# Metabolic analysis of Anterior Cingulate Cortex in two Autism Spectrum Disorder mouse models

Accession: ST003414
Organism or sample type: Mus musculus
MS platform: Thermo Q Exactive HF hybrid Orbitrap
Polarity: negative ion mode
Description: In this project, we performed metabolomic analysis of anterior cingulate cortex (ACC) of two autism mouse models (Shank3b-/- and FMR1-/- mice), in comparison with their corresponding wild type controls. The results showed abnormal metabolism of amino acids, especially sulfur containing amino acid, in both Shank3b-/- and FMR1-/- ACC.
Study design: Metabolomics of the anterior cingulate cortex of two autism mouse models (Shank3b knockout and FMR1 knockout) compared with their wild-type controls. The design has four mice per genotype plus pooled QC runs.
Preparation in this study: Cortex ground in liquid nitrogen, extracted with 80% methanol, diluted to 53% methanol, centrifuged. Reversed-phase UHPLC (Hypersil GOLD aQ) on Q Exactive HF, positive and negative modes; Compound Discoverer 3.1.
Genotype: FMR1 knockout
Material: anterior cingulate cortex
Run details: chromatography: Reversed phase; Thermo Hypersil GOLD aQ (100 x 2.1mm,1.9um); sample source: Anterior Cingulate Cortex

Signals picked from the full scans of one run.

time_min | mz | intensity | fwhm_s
12.99 | 283.1922 | 1.1e6 | 18
12.99 | 301.2391 | 1.2e5 | 4
12.99 | 285.2078 | 6.7e5 | 4
13.01 | 229.1814 | 5.5e5 | 3
13.01 | 315.1973 | 3.5e5 | 3
13.01 | 116.9527 | 1.5e5 | 5
13.01 | 307.1592 | 1.4e5 | 3
13.01 | 115.9171 | 1.2e5 | 8
13.02 | 281.2129 | 2.5e5 | 7
13.02 | 259.0495 | 1.5e5 | 119
13.02 | 115.9162 | 1.5e5 | 11
13.02 | 159.0454 | 1.2e5 | 94
13.03 | 241.1815 | 7.5e5 | 4
13.03 | 329.2342 | 1.4e5 | 4
13.04 | 287.2235 | 5.6e5 | 5
13.04 | 115.8992 | 3.2e5 | 5
13.04 | 118.9272 | 2.9e5 | 90
13.04 | 281.1434 | 2.0e5 | 3
13.05 | 260.0459 | 6.7e5 | 123
13.05 | 313.1818 | 1.7e5 | 3
13.06 | 221.0236 | 1.2e6 | 227
13.06 | 308.0414 | 2.6e5 | 111
13.06 | 255.1972 | 2.5e5 | 5
13.06 | 219.1760 | 1.5e5 | 6
13.08 | 115.9243 | 2.3e5 | 7
13.09 | 295.2286 | 3.1e5 | 4
13.09 | 115.9434 | 2.9e5 | 6
13.11 | 415.2616 | 1.2e5 | 3
13.12 | 249.1500 | 1.8e5 | 3
13.12 | 337.2393 | 1.6e5 | 9
13.12 | 285.2078 | 5.7e5 | 5
13.12 | 311.1331 | 2.9e5 | 3
13.12 | 374.2921 | 2.1e5 | 5
13.12 | 332.0425 | 1.7e5 | 98
13.13 | 336.2268 | 1.6e5 | 4
13.14 | 115.8980 | 3.0e5 | 5
13.14 | 204.0306 | 2.9e5 | 346
13.14 | 196.0265 | 2.1e5 | 130
13.15 | 265.0307 | 4.5e5 | 115
13.15 | 314.0788 | 2.4e5 | 4
13.15 | 457.3195 | 1.2e5 | 6
13.16 | 313.0793 | 1.2e6 | 4
13.16 | 297.0479 | 4.9e5 | 4
13.16 | 304.0533 | 4.8e5 | 116
13.16 | 355.1957 | 3.6e5 | 14
13.16 | 315.0760 | 1.8e5 | 4
13.17 | 115.9162 | 1.5e5 | 17
13.18 | 177.0166 | 2.1e5 | 240
13.18 | 243.1971 | 6.4e5 | 4
13.18 | 309.2080 | 1.8e5 | 4
13.18 | 287.2235 | 1.7e5 | 4
13.21 | 287.0388 | 2.1e5 | 119
13.21 | 289.0320 | 1.8e5 | 111
13.21 | 278.0499 | 1.7e5 | 99
13.21 | 307.0424 | 9.8e5 | 117
13.21 | 197.1551 | 8.1e5 | 5
13.21 | 384.3128 | 6.9e5 | 6
13.21 | 145.0297 | 3.0e5 | 219
13.21 | 116.9313 | 1.6e5 | 7
13.23 | 115.9234 | 2.5e5 | 3
13.23 | 303.1824 | 1.2e5 | 21
13.23 | 279.0463 | 1.3e5 | 111
13.24 | 264.0343 | 7.0e5 | 118
13.24 | 309.0379 | 1.7e5 | 94
13.24 | 116.9068 | 1.6e5 | 7
13.25 | 255.1972 | 4.0e5 | 4
13.25 | 115.8993 | 3.0e5 | 3
13.25 | 257.2128 | 1.3e5 | 4
13.25 | 307.1593 | 1.2e5 | 3
13.26 | 345.1504 | 7.2e5 | 3
13.26 | 325.1696 | 1.5e5 | 3
13.27 | 144.0333 | 2.2e5 | 204
13.27 | 115.9265 | 1.5e5 | 5
13.28 | 176.0596 | 3.8e5 | 186
13.28 | 296.2237 | 2.4e5 | 12
13.28 | 335.1917 | 1.7e5 | 6
13.30 | 331.0459 | 1.4e5 | 101
13.30 | 115.9171 | 1.4e5 | 9
13.30 | 115.9427 | 2.8e5 | 2
13.30 | 229.1815 | 2.7e5 | 4
13.30 | 372.2763 | 2.7e5 | 5
13.31 | 350.0526 | 1.7e5 | 107
13.31 | 325.2391 | 1.5e5 | 7
13.31 | 538.2590 | 1.4e5 | 6
13.31 | 312.2554 | 1.3e5 | 5
13.31 | 374.2921 | 3.2e5 | 4
13.32 | 279.1972 | 2.2e5 | 4
13.32 | 223.0194 | 2.2e5 | 117
13.33 | 115.8979 | 3.2e5 | 4
13.33 | 222.0230 | 2.3e5 | 130
13.33 | 247.1708 | 1.6e5 | 5
13.34 | 285.2078 | 1.1e6 | 4
13.34 | 288.0352 | 2.8e5 | 122
13.34 | 151.0202 | 2.6e5 | 187
13.34 | 256.1925 | 2.1e5 | 4
13.34 | 352.2498 | 1.7e5 | 6
13.34 | 129.0215 | 1.3e5 | 107
13.34 | 301.2180 | 1.2e5 | 4
13.34 | 292.2290 | 3.0e5 | 13
13.34 | 415.2615 | 1.4e5 | 3
13.34 | 341.1801 | 1.3e5 | 3
13.35 | 297.2078 | 1.2e5 | 20
13.36 | 386.3286 | 3.5e5 | 7
13.36 | 283.1380 | 2.0e5 | 4
13.36 | 349.0564 | 1.4e5 | 100
13.36 | 115.9438 | 3.1e5 | 9
13.36 | 381.3474 | 1.7e5 | 4
13.37 | 341.2130 | 1.1e6 | 4
13.37 | 287.2235 | 1.0e6 | 4
13.37 | 116.9513 | 1.6e5 | 6
13.37 | 516.2744 | 1.3e5 | 5
13.38 | 305.0495 | 1.2e6 | 118
13.38 | 540.2746 | 3.0e5 | 8
13.39 | 335.2234 | 1.0e6 | 4
13.39 | 997.8290 | 1.7e5 | 3
13.40 | 272.2318 | 2.1e5 | 4
13.40 | 257.2128 | 1.5e5 | 4
13.41 | 598.3472 | 3.8e5 | 4
13.41 | 267.1971 | 3.3e5 | 8
13.41 | 115.9447 | 2.2e5 | 2
13.41 | 281.2128 | 1.5e5 | 5
13.41 | 291.1973 | 1.3e5 | 4
13.41 | 293.2130 | 1.0e6 | 6
13.42 | 401.3028 | 2.2e5 | 5
13.42 | 381.3417 | 1.4e5 | 4
13.43 | 223.1710 | 2.1e5 | 4
13.44 | 1021.5085 | 1.8e5 | 5
13.44 | 307.2286 | 3.0e5 | 4
13.44 | 363.2545 | 1.6e5 | 6
13.45 | 325.2181 | 1.2e5 | 8
13.46 | 255.1972 | 4.2e5 | 4
13.46 | 381.0859 | 1.7e5 | 3
13.47 | 301.2181 | 9.9e5 | 3
13.47 | 363.2355 | 3.2e5 | 3
13.47 | 219.1395 | 1.5e5 | 3
13.49 | 391.2865 | 1.6e5 | 4
13.49 | 115.9162 | 1.5e5 | 18
13.49 | 457.3196 | 1.5e5 | 6
13.49 | 381.0807 | 2.0e5 | 7
13.51 | 271.2285 | 1.1e6 | 3
13.51 | 115.9436 | 3.1e5 | 24
13.51 | 293.1801 | 2.1e5 | 3
13.52 | 367.1629 | 1.7e5 | 9
13.52 | 325.1494 | 1.6e5 | 4
13.52 | 287.2234 | 1.6e5 | 5
13.53 | 291.1644 | 4.4e5 | 4
13.53 | 115.9237 | 2.6e5 | 3
13.54 | 167.1082 | 2.0e5 | 4
13.54 | 321.0581 | 2.0e5 | 116
13.54 | 357.2757 | 1.9e5 | 3
13.55 | 429.2768 | 2.8e5 | 4
13.55 | 361.2060 | 1.8e5 | 6
13.57 | 359.2234 | 1.4e5 | 7
13.57 | 341.2512 | 1.3e5 | 5
13.57 | 247.1708 | 1.3e5 | 7
13.59 | 223.1709 | 7.0e5 | 4
13.59 | 257.2128 | 3.3e5 | 4
13.59 | 309.1749 | 1.6e5 | 4
13.59 | 223.2073 | 1.2e5 | 3
13.60 | 494.2904 | 3.3e5 | 5
13.60 | 496.1113 | 2.5e5 | 7
13.60 | 440.1930 | 1.2e5 | 5
13.61 | 296.2601 | 6.6e5 | 7
13.61 | 130.0177 | 4.7e5 | 241
13.61 | 363.2353 | 4.3e5 | 4
13.61 | 419.1542 | 2.5e5 | 5
13.61 | 115.9448 | 2.1e5 | 6
13.61 | 396.1859 | 1.7e5 | 5
13.61 | 301.2180 | 5.6e5 | 5
13.61 | 401.2317 | 2.0e5 | 4
13.61 | 315.1973 | 1.3e5 | 4
13.62 | 317.2130 | 8.0e5 | 4
13.62 | 221.1553 | 3.3e5 | 7
13.62 | 238.0379 | 1.6e5 | 127
13.62 | 596.3587 | 1.3e5 | 6
13.64 | 267.1970 | 6.8e5 | 5
13.65 | 115.9232 | 3.5e5 | 7
13.65 | 395.1541 | 1.2e5 | 4
13.67 | 163.0403 | 4.5e5 | 206
13.67 | 471.3351 | 3.0e5 | 7
13.67 | 287.2235 | 2.8e5 | 5
13.67 | 235.1710 | 2.6e5 | 5
13.67 | 485.3285 | 1.6e5 | 5
13.67 | 455.3038 | 1.2e5 | 13
13.68 | 521.3711 | 9.9e5 | 4
13.68 | 211.1709 | 8.4e5 | 9
13.68 | 321.2441 | 5.7e5 | 6
13.68 | 281.1741 | 4.9e5 | 4
13.68 | 310.2395 | 3.0e5 | 12
13.68 | 299.2234 | 3.0e5 | 9
13.68 | 376.1309 | 2.6e5 | 4
13.68 | 375.1329 | 2.5e5 | 4
13.68 | 381.0709 | 2.3e5 | 15
13.68 | 299.0961 | 1.8e5 | 4
13.68 | 261.1883 | 1.8e5 | 4
13.68 | 305.1958 | 1.5e5 | 4
13.69 | 363.0797 | 4.0e5 | 4
13.69 | 347.1513 | 2.5e5 | 3
13.69 | 381.2370 | 1.9e5 | 16
13.71 | 294.2445 | 9.1e5 | 7
13.71 | 354.2656 | 8.6e5 | 7
13.71 | 314.2429 | 1.8e5 | 4
13.71 | 264.1974 | 1.4e5 | 18
13.72 | 393.1788 | 2.1e5 | 9
13.72 | 742.4367 | 1.5e5 | 3
13.73 | 255.1971 | 7.8e5 | 4
13.73 | 311.2236 | 5.8e5 | 7
13.73 | 285.2442 | 5.7e5 | 4
13.73 | 397.1698 | 1.8e5 | 4
13.73 | 115.9164 | 1.5e5 | 21
13.75 | 165.0413 | 9.9e5 | 5
13.75 | 149.0100 | 7.4e5 | 5
13.76 | 357.2848 | 5.4e5 | 5
13.76 | 278.2494 | 3.2e5 | 6
13.76 | 820.3607 | 1.8e5 | 7
13.76 | 313.1487 | 1.7e5 | 5
13.78 | 343.2285 | 1.1e6 | 5
13.78 | 654.4215 | 4.4e5 | 6
13.79 | 381.3541 | 2.8e5 | 8
13.79 | 297.0479 | 1.5e5 | 5
13.79 | 439.3437 | 1.5e5 | 12
13.81 | 315.2548 | 2.2e5 | 5
13.81 | 640.4054 | 2.1e5 | 6
13.81 | 540.3776 | 1.7e5 | 5
13.82 | 257.2127 | 1.1e6 | 4
13.82 | 291.1974 | 1.4e5 | 5
13.83 | 429.2767 | 3.5e5 | 4
13.83 | 369.1380 | 1.4e5 | 3
13.83 | 324.2022 | 1.4e5 | 7
13.83 | 526.3619 | 1.2e5 | 5
13.85 | 149.0246 | 3.3e5 | 154
13.85 | 234.1505 | 3.1e5 | 5
13.85 | 345.2441 | 3.0e5 | 7
13.85 | 115.9232 | 2.7e5 | 26
13.85 | 116.9326 | 1.4e5 | 8
13.86 | 321.1848 | 2.3e5 | 5
13.86 | 287.2234 | 2.2e5 | 6
13.88 | 311.2596 | 2.5e5 | 14
13.89 | 323.2598 | 3.1e5 | 4
13.89 | 307.1953 | 2.3e5 | 22
13.90 | 301.2180 | 6.3e5 | 4
13.90 | 381.2365 | 2.1e5 | 6
13.90 | 115.9253 | 1.6e5 | 31
13.91 | 398.2671 | 2.5e5 | 3
13.91 | 237.1866 | 2.4e5 | 6
13.91 | 537.6663 | 1.3e5 | 4
13.91 | 293.2130 | 8.4e5 | 4
13.94 | 347.2600 | 9.9e5 | 6
13.94 | 525.6663 | 3.7e5 | 5
13.94 | 412.3190 | 2.9e5 | 6
13.94 | 115.9258 | 1.8e5 | 28
13.94 | 517.3546 | 1.8e5 | 6
13.94 | 306.9076 | 1.2e5 | 6
13.96 | 314.2340 | 4.1e5 | 4
13.96 | 945.5738 | 2.4e5 | 8
13.97 | 243.1970 | 1.1e6 | 4
13.97 | 1216.3107 | 4.2e5 | 5
13.97 | 471.3346 | 3.6e5 | 6
13.97 | 1064.3958 | 2.8e5 | 8
13.97 | 475.3439 | 1.2e5 | 10
13.99 | 131.0140 | 6.4e5 | 242
13.99 | 443.0663 | 2.6e5 | 57
13.99 | 946.0191 | 2.0e5 | 6
13.99 | 643.2908 | 1.9e5 | 4
13.99 | 1216.7370 | 1.7e5 | 6
13.99 | 1216.4537 | 1.6e5 | 9
13.99 | 1063.6447 | 1.5e5 | 5
14.00 | 321.1752 | 5.2e5 | 3
14.00 | 1064.0224 | 5.0e5 | 5
14.00 | 945.9079 | 3.6e5 | 5
14.00 | 1216.1674 | 2.7e5 | 6
14.00 | 1063.7706 | 2.4e5 | 5
14.00 | 1419.5298 | 2.3e5 | 5
14.00 | 1418.8657 | 2.2e5 | 6
14.00 | 1064.6482 | 1.6e5 | 6
14.00 | 440.0412 | 1.6e5 | 5
14.00 | 851.0150 | 1.3e5 | 9
14.00 | 1216.8835 | 1.2e5 | 4
14.00 | 442.0372 | 1.2e5 | 2
14.00 | 487.1316 | 1.2e5 | 3
14.00 | 383.2208 | 8.2e5 | 24
14.00 | 393.1724 | 5.5e5 | 5
14.00 | 945.6842 | 4.8e5 | 3
14.00 | 1064.1473 | 4.1e5 | 5
14.00 | 341.2129 | 3.7e5 | 5
14.00 | 1216.0261 | 3.3e5 | 5
14.00 | 945.4621 | 2.8e5 | 7
14.00 | 851.2166 | 2.5e5 | 6
14.00 | 150.0239 | 2.0e5 | 132
14.00 | 427.0894 | 1.9e5 | 5
14.00 | 851.3165 | 1.9e5 | 6
14.00 | 623.3457 | 1.9e5 | 3
14.00 | 494.3612 | 1.7e5 | 4
14.00 | 365.1789 | 1.5e5 | 5
14.00 | 851.1151 | 1.5e5 | 7
14.00 | 1216.5974 | 1.5e5 | 9
14.00 | 341.1462 | 1.3e5 | 8
14.00 | 333.2213 | 1.2e5 | 6
14.01 | 281.2126 | 4.2e5 | 5
14.01 | 1063.8965 | 3.0e5 | 5
14.01 | 481.3003 | 2.4e5 | 5
14.01 | 645.3279 | 2.4e5 | 3
14.01 | 279.1637 | 2.1e5 | 3
14.01 | 1419.1950 | 2.0e5 | 7
14.01 | 465.1033 | 1.4e5 | 3
14.01 | 361.2062 | 1.3e5 | 3
14.02 | 397.1696 | 2.5e5 | 4
14.02 | 633.3695 | 1.8e5 | 4
14.02 | 669.4578 | 1.6e5 | 5
14.03 | 257.2127 | 7.4e5 | 3
14.03 | 383.1936 | 2.9e5 | 8
14.03 | 619.4448 | 2.0e5 | 4
14.05 | 327.1644 | 8.5e5 | 5
14.05 | 283.2285 | 6.1e5 | 6
14.05 | 535.3867 | 2.1e5 | 4
14.05 | 239.0342 | 1.2e5 | 115
14.07 | 275.1691 | 8.2e5 | 5
14.07 | 313.2391 | 4.6e5 | 6
14.07 | 263.2020 | 4.2e5 | 4
14.07 | 284.2237 | 3.3e5 | 4
14.07 | 315.2546 | 3.0e5 | 4
14.07 | 630.3888 | 2.8e5 | 4
14.07 | 225.2230 | 2.2e5 | 4
14.07 | 375.0948 | 1.7e5 | 5
14.08 | 301.1668 | 8.9e5 | 5
14.08 | 591.4133 | 2.5e5 | 4
14.08 | 361.1880 | 2.2e5 | 5
14.08 | 197.0228 | 2.1e5 | 129
14.08 | 369.1376 | 2.0e5 | 4
14.10 | 381.3428 | 4.1e5 | 6
14.10 | 305.1801 | 2.4e5 | 5
14.10 | 445.1743 | 1.2e5 | 15
14.11 | 381.3482 | 4.9e5 | 20
14.11 | 381.2367 | 2.9e5 | 12
14.11 | 566.2538 | 2.0e5 | 3
14.12 | 371.3173 | 1.7e5 | 4
14.12 | 429.3343 | 1.3e5 | 3
14.14 | 498.1537 | 8.5e5 | 33
14.14 | 321.2208 | 6.2e5 | 5
14.14 | 287.2234 | 6.0e5 | 5
14.14 | 384.3125 | 3.5e5 | 11
14.14 | 325.2754 | 2.7e5 | 10
14.14 | 340.2497 | 2.4e5 | 5
14.14 | 792.5743 | 1.5e5 | 25
14.14 | 324.2915 | 1.3e5 | 8
14.15 | 162.0439 | 3.5e5 | 199
14.15 | 345.2442 | 1.6e5 | 4
14.17 | 360.2222 | 5.6e5 | 6
14.17 | 321.2107 | 3.7e5 | 5
14.17 | 842.5855 | 3.1e5 | 50
14.17 | 165.8378 | 1.3e5 | 47
14.19 | 541.1790 | 5.5e5 | 5
14.19 | 115.9446 | 2.2e5 | 10
14.19 | 891.5971 | 1.7e5 | 46
14.19 | 163.8408 | 1.5e5 | 32
14.19 | 419.1236 | 1.4e5 | 18
14.19 | 321.0927 | 1.2e5 | 6
14.20 | 319.1954 | 8.2e5 | 5
14.20 | 381.1602 | 3.9e5 | 26
14.20 | 381.3551 | 3.6e5 | 12
14.20 | 367.2860 | 1.9e5 | 6
14.20 | 384.2765 | 1.9e5 | 5
14.20 | 321.1706 | 1.3e5 | 12
14.20 | 532.2583 | 1.2e5 | 34
14.20 | 374.2399 | 1.2e5 | 13
14.22 | 319.2286 | 5.9e5 | 5
14.22 | 331.2498 | 3.5e5 | 4
14.22 | 585.2054 | 3.1e5 | 5
14.22 | 522.2630 | 2.0e5 | 5
14.22 | 224.0278 | 1.7e5 | 4
14.23 | 299.2022 | 1.2e6 | 5
14.23 | 239.0602 | 6.6e5 | 6
14.23 | 165.0412 | 1.3e5 | 6
14.23 | 149.0098 | 1.3e5 | 4
14.25 | 481.2583 | 8.0e5 | 6
14.25 | 283.2284 | 7.6e5 | 6
14.25 | 299.2598 | 6.1e5 | 5
14.25 | 337.1862 | 5.5e5 | 16
14.25 | 148.0283 | 2.2e5 | 131
14.26 | 617.3592 | 1.1e6 | 5
14.26 | 526.3162 | 7.4e5 | 6
14.26 | 441.1807 | 2.9e5 | 19
14.26 | 653.3031 | 2.8e5 | 4
14.26 | 890.5934 | 2.6e5 | 52
14.26 | 791.5663 | 2.3e5 | 50
14.26 | 431.2923 | 2.0e5 | 4
14.26 | 397.2366 | 1.7e5 | 9
14.26 | 472.2116 | 1.5e5 | 17
14.28 | 661.3857 | 7.5e5 | 4
14.28 | 387.1478 | 6.4e5 | 38
14.28 | 705.4120 | 4.1e5 | 5
14.28 | 501.1478 | 2.2e5 | 6
14.28 | 257.2129 | 1.9e5 | 15
14.28 | 462.2549 | 1.3e5 | 15
14.28 | 868.6890 | 1.3e5 | 6
14.29 | 423.1158 | 8.2e5 | 6
14.29 | 407.1880 | 6.6e5 | 6
14.29 | 673.3594 | 4.0e5 | 4
14.29 | 651.3778 | 4.0e5 | 4
14.29 | 395.1539 | 3.0e5 | 4
